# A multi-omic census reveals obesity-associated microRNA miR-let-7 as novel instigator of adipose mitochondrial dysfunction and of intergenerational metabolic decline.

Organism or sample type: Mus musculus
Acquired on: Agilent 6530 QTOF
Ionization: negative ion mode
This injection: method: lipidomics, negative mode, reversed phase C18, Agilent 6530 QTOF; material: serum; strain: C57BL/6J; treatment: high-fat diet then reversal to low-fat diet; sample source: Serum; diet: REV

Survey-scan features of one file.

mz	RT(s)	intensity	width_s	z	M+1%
821.627	397	1.9e3	9	-	-
269.088	398	2.1e3	35	-	-
155.004	398	1.9e3	4	-	-
225.010	399	1.4e3	4	-	-
1085.670	399	1.4e3	9	-	-
1004.661	399	1.3e3	10	1	54
203.026	399	1.3e3	3	-	-
771.633	399	2.3e3	9	-	-
121.030	399	1.9e3	58	-	-
628.533	399	1.5e3	6	1	48
723.530	399	1.4e3	7	-	-
926.671	399	1.4e3	13	-	-
970.709	399	1.3e3	11	-	-
1011.670	399	1.2e3	13	-	-
423.146	399	1.1e3	2	-	-
341.110	400	2.6e3	45	-	-
888.662	400	1.7e3	6	-	-
704.556	400	1.6e3	9	1	49
852.648	400	1.3e3	7	1	66
283.031	400	1.9e3	16	-	-
719.530	400	1.1e3	9	-	-
837.636	401	1.2e3	11	-	-
942.684	401	2.3e3	7	1	66
447.032	401	1.2e3	73	-	-
804.611	402	2.6e3	9	1	62
956.692	402	1.3e3	5	1	54
402.999	402	1.2e3	4	-	-
1193.686	402	1.9e3	9	-	-
401.137	402	1.6e3	43	-	-
292.026	402	1.5e3	10	-	-
930.650	402	1.5e3	9	-	-
1275.686	402	1.2e3	9	-	-
699.530	402	1.2e3	9	-	-
1029.678	403	2.5e3	8	1	65
914.664	403	2.3e3	11	1	61
1199.702	403	2.2e3	10	1	71
283.033	403	2.0e3	23	-	-
890.687	403	1.8e3	11	-	-
931.675	403	1.3e3	8	1	68
901.689	403	1.2e3	8	-	-
833.640	403	1.1e3	11	-	-
223.140	403	2.1e3	7	-	-
1111.682	403	1.9e3	9	1	69
836.631	403	1.6e3	10	-	-
212.098	403	1.3e3	26	-	-
875.676	403	1.3e3	7	-	-
889.671	403	1.1e3	15	-	-
253.030	404	1.6e3	51	-	-
1194.684	404	1.5e3	8	-	-
983.016	404	1.2e3	3	-	-
155.000	404	1.9e3	6	-	-
1281.706	404	1.4e3	10	1	72
520.908	404	1.4e3	99	-	-
936.674	405	3.0e3	7	1	57
832.641	405	2.5e3	10	-	-
626.566	405	1.9e3	8	-	-
382.010	405	1.4e3	60	-	-
202.031	405	1.2e3	22	-	-
788.558	405	1.3e3	4	1	59
885.677	405	1.2e3	7	-	-
466.307	405	1.2e3	26	-	-
940.669	406	2.7e3	8	1	60
862.653	406	2.5e3	8	1	61
916.701	406	1.4e3	5	1	64
700.585	406	1.4e3	7	-	-
269.240	406	1.3e3	9	-	-
956.674	406	1.1e3	3	-	-
477.389	406	1.1e3	6	-	-
886.691	406	2.6e3	7	1	58
288.007	406	1.8e3	6	-	-
256.233	407	2.2e3	3	-	-
968.699	407	2.0e3	7	1	78
728.558	407	3.4e3	8	1	50
832.659	407	2.4e3	6	-	-
421.155	407	2.3e3	95	-	-
610.575	407	1.7e3	4	-	-
868.639	407	1.5e3	8	-	-
430.155	407	1.4e3	33	-	-
764.557	407	1.3e3	8	1	63
667.602	407	1.3e3	10	-	-
101.020	407	1.3e3	3	-	-
401.134	408	1.5e3	12	-	-
1171.742	408	1.3e3	6	-	-
160.059	408	1.1e3	55	-	-
670.596	408	3.2e3	8	1	51
610.572	408	1.9e3	10	1	51
724.568	408	1.8e3	7	-	-
912.666	408	1.3e3	17	-	-
760.565	408	1.2e3	10	-	-
499.169	409	2.1e3	89	-	-
454.115	409	1.3e3	18	-	-
666.602	409	2.3e3	11	-	-
288.010	409	1.1e3	2	-	-
220.999	410	1.7e3	9	-	-
790.573	410	1.5e3	9	1	69
172.030	410	1.2e3	8	-	-
470.031	410	1.2e3	27	-	-
957.667	410	1.1e3	10	-	-
113.070	410	2.7e3	11	-	-
422.132	410	2.4e3	80	-	-
